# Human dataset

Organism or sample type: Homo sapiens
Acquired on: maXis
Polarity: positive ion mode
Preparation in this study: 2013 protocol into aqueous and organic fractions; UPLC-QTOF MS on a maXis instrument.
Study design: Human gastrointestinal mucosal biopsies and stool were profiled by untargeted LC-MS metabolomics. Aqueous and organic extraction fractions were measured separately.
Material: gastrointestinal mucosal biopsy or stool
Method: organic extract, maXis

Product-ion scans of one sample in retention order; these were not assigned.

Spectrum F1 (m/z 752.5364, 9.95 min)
msms = [(105.069,5),(121.099,5),(133.096,6),(175.142,5),(184.068,100),(185.071,13),(186.074,5),(203.170,10),(307.287,6),(330.269,7),(361.263,31),(362.264,9),(363.276,5),(389.287,9),(392.275,10),(393.284,5),(577.498,10),(578.512,8),(611.533,6),(613.538,15),(614.543,5),(749.574,8)]

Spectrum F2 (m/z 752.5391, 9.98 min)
msms = [(105.066,4),(129.051,3),(131.086,5),(147.112,4),(157.096,4),(184.068,100),(185.070,15),(186.071,4),(203.174,5),(294.306,5),(307.291,4),(337.266,5),(361.264,24),(362.267,6),(392.282,8),(393.284,6),(577.499,7),(578.503,4),(613.536,11),(614.546,8),(707.488,4),(749.597,4)]

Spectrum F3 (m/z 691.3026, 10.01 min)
msms = [(184.070,11),(195.925,2),(204.093,2),(237.194,2),(278.273,2),(284.079,2),(287.220,2),(296.128,2),(313.265,2),(342.104,2),(360.243,2),(363.158,2),(372.181,2),(410.109,2),(410.218,2),(534.511,2),(598.581,2),(615.255,2),(635.246,4),(636.242,2),(682.126,2),(691.303,100)]

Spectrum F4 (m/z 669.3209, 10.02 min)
msms = [(169.941,10),(181.024,25),(184.070,51),(245.091,16),(246.099,10),(283.106,15),(283.150,11),(301.152,27),(313.116,22),(321.199,11),(323.929,11),(369.179,100),(370.181,28),(483.147,9),(501.138,12),(557.196,39),(558.199,24),(613.256,68),(614.265,26),(622.021,13),(623.030,12),(669.321,58)]

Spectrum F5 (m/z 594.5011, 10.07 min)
msms = [(56.956,9),(104.110,100),(104.131,12),(111.119,8),(125.003,22),(151.078,20),(175.080,18),(181.030,13),(184.077,40),(185.083,8),(217.091,12),(221.099,9),(237.038,9),(247.104,10),(267.973,9),(279.164,8),(417.380,8),(482.383,9),(504.349,9),(510.970,8),(592.481,12),(594.500,74)]

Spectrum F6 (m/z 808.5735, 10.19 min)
msms = [(109.100,2),(123.114,2),(124.998,2),(146.980,100),(147.984,3),(164.990,2),(184.071,67),(185.074,1),(265.249,2),(465.230,5),(466.233,2),(467.247,3),(603.526,28),(604.529,10),(605.533,3),(625.509,56),(626.512,24),(627.516,5),(749.500,39),(750.503,20),(751.508,6),(808.572,63)]

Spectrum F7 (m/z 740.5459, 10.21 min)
msms = [(124.997,4),(135.115,9),(146.980,45),(184.070,100),(185.072,4),(257.246,6),(279.263,17),(279.319,5),(280.264,5),(427.257,5),(535.500,14),(536.512,7),(537.519,10),(557.485,7),(559.499,6),(560.485,4),(603.523,9),(681.474,43),(682.479,11),(683.487,22),(684.492,11),(740.547,33)]

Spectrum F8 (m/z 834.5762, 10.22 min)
msms = [(146.977,90),(147.979,6),(184.069,100),(185.070,14),(627.524,7),(629.534,18),(649.500,19),(650.508,16),(651.516,53),(652.517,18),(652.578,20),(653.523,16),(653.597,7),(773.489,21),(774.490,21),(775.504,52),(776.505,20),(776.571,14),(777.511,8),(778.593,7),(832.563,17),(834.578,41)]

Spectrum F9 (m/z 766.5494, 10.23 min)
msms = [(95.084,6),(146.978,21),(184.068,100),(185.073,18),(186.073,10),(239.230,4),(341.294,5),(361.268,9),(389.296,5),(583.484,6),(585.432,4),(627.513,7),(628.533,5),(629.532,4),(706.460,5),(707.479,15),(708.488,10),(708.552,4),(709.488,6),(711.510,8),(763.574,6),(766.552,13)]

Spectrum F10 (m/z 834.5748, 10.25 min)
msms = [(146.978,39),(184.069,100),(185.066,11),(465.214,6),(577.520,6),(629.542,5),(630.530,6),(631.545,5),(649.501,7),(651.513,18),(652.513,5),(652.578,7),(653.585,9),(773.492,8),(775.503,11),(776.501,5),(776.572,11),(777.455,7),(777.571,13),(832.212,5),(832.552,11),(834.576,25)]

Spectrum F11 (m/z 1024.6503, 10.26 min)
msms = [(102.063,9),(162.080,8),(184.066,13),(213.132,8),(252.264,10),(264.262,100),(265.264,12),(282.276,13),(361.984,9),(490.487,11),(491.481,8),(502.484,22),(503.483,11),(520.496,89),(521.494,34),(522.504,19),(615.070,8),(808.563,9),(844.579,11),(845.593,9),(1006.634,13),(1007.652,8)]

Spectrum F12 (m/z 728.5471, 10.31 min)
msms = [(123.113,6),(133.098,5),(135.113,6),(163.143,5),(177.158,4),(184.071,21),(189.164,4),(263.233,5),(290.289,4),(294.311,7),(307.293,13),(308.295,7),(337.267,100),(338.270,27),(339.285,42),(340.288,16),(390.272,9),(392.284,25),(393.291,8),(587.532,7),(589.546,10),(591.542,5)]

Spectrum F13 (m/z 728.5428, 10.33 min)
msms = [(121.098,5),(123.115,6),(135.113,8),(147.116,6),(149.126,6),(184.069,35),(185.076,6),(245.224,6),(294.310,15),(305.275,7),(307.292,15),(308.292,9),(337.266,100),(337.329,6),(338.268,27),(339.284,58),(340.284,9),(390.268,9),(392.283,25),(393.288,8),(588.526,6),(589.539,8)]

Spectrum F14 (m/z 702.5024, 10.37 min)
msms = [(108.045,4),(117.950,3),(121.095,3),(124.992,4),(135.109,10),(172.071,3),(184.062,100),(185.068,6),(265.236,4),(266.272,7),(279.253,10),(311.244,5),(313.255,9),(339.270,41),(340.273,10),(341.277,3),(364.238,8),(364.299,3),(438.270,3),(561.492,7),(563.511,14),(564.503,6)]

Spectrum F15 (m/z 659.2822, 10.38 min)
msms = [(138.050,3),(144.070,3),(148.067,4),(150.048,3),(151.031,3),(165.153,3),(184.063,14),(241.049,4),(255.982,3),(264.267,3),(277.081,3),(321.988,3),(335.000,3),(391.177,4),(419.229,3),(431.305,3),(431.759,3),(491.338,3),(492.740,3),(511.590,3),(596.745,3),(659.282,100)]

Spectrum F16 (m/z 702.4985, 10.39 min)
msms = [(109.095,4),(130.056,3),(135.106,6),(163.136,6),(184.062,100),(185.067,5),(186.069,4),(218.788,3),(247.226,4),(264.257,4),(265.238,7),(279.250,4),(300.974,3),(308.274,3),(313.253,12),(339.267,34),(340.273,16),(364.238,9),(400.263,3),(436.796,3),(563.505,14),(564.515,5)]

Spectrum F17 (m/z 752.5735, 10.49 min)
msms = [(117.069,3),(125.001,3),(135.117,3),(175.153,2),(184.077,100),(185.081,23),(186.082,7),(294.322,4),(307.304,6),(308.306,2),(330.287,3),(339.298,3),(361.282,20),(362.285,4),(363.297,9),(364.298,3),(392.299,10),(577.532,5),(613.564,6),(614.569,3),(749.630,4),(750.609,3)]

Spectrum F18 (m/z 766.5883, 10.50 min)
msms = [(129.070,6),(135.118,6),(146.985,35),(184.077,100),(185.078,9),(186.082,9),(274.097,7),(279.272,9),(361.284,8),(389.315,7),(561.531,8),(579.543,5),(583.509,7),(625.534,5),(627.547,7),(629.558,7),(707.510,27),(708.519,12),(709.535,6),(711.534,8),(763.578,5),(766.581,16)]

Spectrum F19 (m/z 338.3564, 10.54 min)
msms = [(93.072,29),(95.088,36),(97.068,30),(97.104,38),(100.079,35),(107.089,51),(109.104,38),(111.084,35),(111.120,27),(114.094,29),(121.105,57),(125.100,30),(135.121,100),(139.116,42),(149.137,71),(153.131,26),(156.144,29),(163.153,41),(177.169,26),(303.314,45),(321.327,44),(338.353,60)]

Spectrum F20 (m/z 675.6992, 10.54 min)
msms = [(111.120,4),(114.095,3),(128.111,3),(135.121,4),(139.116,3),(142.127,3),(149.137,4),(156.143,3),(163.153,3),(170.159,3),(177.169,2),(198.191,3),(226.224,3),(254.257,3),(282.288,3),(303.315,15),(304.318,4),(321.326,26),(322.329,7),(338.354,100),(339.357,25),(340.360,3)]

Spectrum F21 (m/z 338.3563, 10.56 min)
msms = [(95.088,46),(97.067,38),(97.104,42),(100.078,48),(107.088,74),(109.104,44),(111.083,50),(111.119,31),(114.094,54),(121.104,77),(125.099,38),(128.110,27),(135.120,100),(139.115,39),(142.126,33),(149.136,72),(153.131,34),(163.152,39),(296.339,34),(303.312,47),(321.324,42),(338.352,80)]

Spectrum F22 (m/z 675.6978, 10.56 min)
msms = [(109.104,6),(111.120,7),(114.094,6),(121.104,6),(128.110,6),(135.120,10),(142.126,6),(149.136,9),(156.142,5),(163.152,6),(170.158,5),(184.174,5),(212.207,6),(226.223,5),(240.238,6),(254.255,5),(303.313,32),(304.316,6),(321.325,55),(322.327,11),(338.353,100),(339.356,48)]

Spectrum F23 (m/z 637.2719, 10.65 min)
msms = [(147.109,12),(151.005,5),(151.037,4),(156.927,3),(184.067,11),(231.065,4),(239.028,4),(268.286,3),(271.191,5),(295.093,4),(301.126,13),(302.128,4),(351.151,5),(368.371,3),(394.065,4),(449.007,4),(449.123,33),(450.126,13),(581.210,11),(582.211,3),(635.438,4),(637.272,100)]

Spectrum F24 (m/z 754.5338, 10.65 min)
msms = [(95.083,6),(105.065,6),(121.092,10),(124.991,7),(146.974,8),(184.063,100),(185.066,7),(203.168,12),(294.301,10),(307.281,10),(337.253,11),(361.254,36),(362.259,10),(363.271,26),(364.270,9),(389.288,7),(391.300,7),(392.272,21),(573.451,6),(613.524,18),(614.527,9),(615.545,8)]

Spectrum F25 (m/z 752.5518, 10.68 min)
msms = [(119.085,3),(121.101,6),(133.097,4),(184.072,100),(185.076,14),(186.076,6),(203.178,6),(294.317,4),(307.296,6),(330.272,4),(337.272,4),(361.271,25),(362.274,7),(363.287,14),(364.285,3),(389.305,3),(392.289,11),(393.292,4),(577.507,3),(611.536,3),(613.554,12),(749.607,4)]

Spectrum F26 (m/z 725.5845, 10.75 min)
msms = [(104.110,2),(146.987,22),(148.992,2),(184.080,29),(185.083,8),(186.083,3),(206.064,2),(280.273,3),(337.287,10),(338.286,2),(339.300,5),(392.308,3),(502.514,5),(503.524,3),(520.528,3),(542.512,100),(543.514,35),(544.516,12),(666.508,82),(667.511,44),(668.513,8),(725.585,50)]

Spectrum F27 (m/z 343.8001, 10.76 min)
msms = [(96.084,2),(98.987,3),(102.099,2),(104.109,4),(123.110,2),(125.005,18),(145.105,3),(154.011,3),(166.068,8),(180.186,2),(184.080,100),(185.084,10),(186.083,2),(208.219,2),(225.990,2),(253.815,2),(256.273,4),(257.279,2),(264.278,78),(265.279,14),(279.138,2),(312.089,3)]

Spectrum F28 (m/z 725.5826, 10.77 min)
msms = [(104.108,2),(146.986,27),(147.989,2),(184.079,27),(185.082,5),(280.271,4),(337.285,10),(339.302,3),(392.306,4),(502.516,5),(503.522,2),(520.522,5),(521.531,2),(542.509,100),(543.511,39),(544.516,11),(666.506,82),(667.510,29),(668.512,6),(669.526,2),(722.625,2),(725.583,35)]

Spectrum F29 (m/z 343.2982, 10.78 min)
msms = [(96.083,3),(98.990,3),(105.037,3),(110.100,3),(125.004,24),(126.963,2),(130.128,2),(137.138,3),(142.993,3),(149.138,4),(166.069,5),(167.070,5),(184.080,100),(185.082,11),(216.929,3),(222.232,3),(256.269,8),(263.229,3),(264.277,94),(265.281,18),(265.313,3),(269.278,2)]

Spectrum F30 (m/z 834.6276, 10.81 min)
msms = [(146.987,51),(184.079,100),(185.080,12),(186.079,6),(280.273,8),(629.571,11),(630.573,8),(649.540,7),(650.534,6),(650.607,15),(651.554,21),(652.554,13),(652.624,17),(654.632,7),(774.608,9),(775.551,34),(775.649,7),(776.556,13),(776.611,8),(777.564,6),(778.633,5),(834.620,33)]
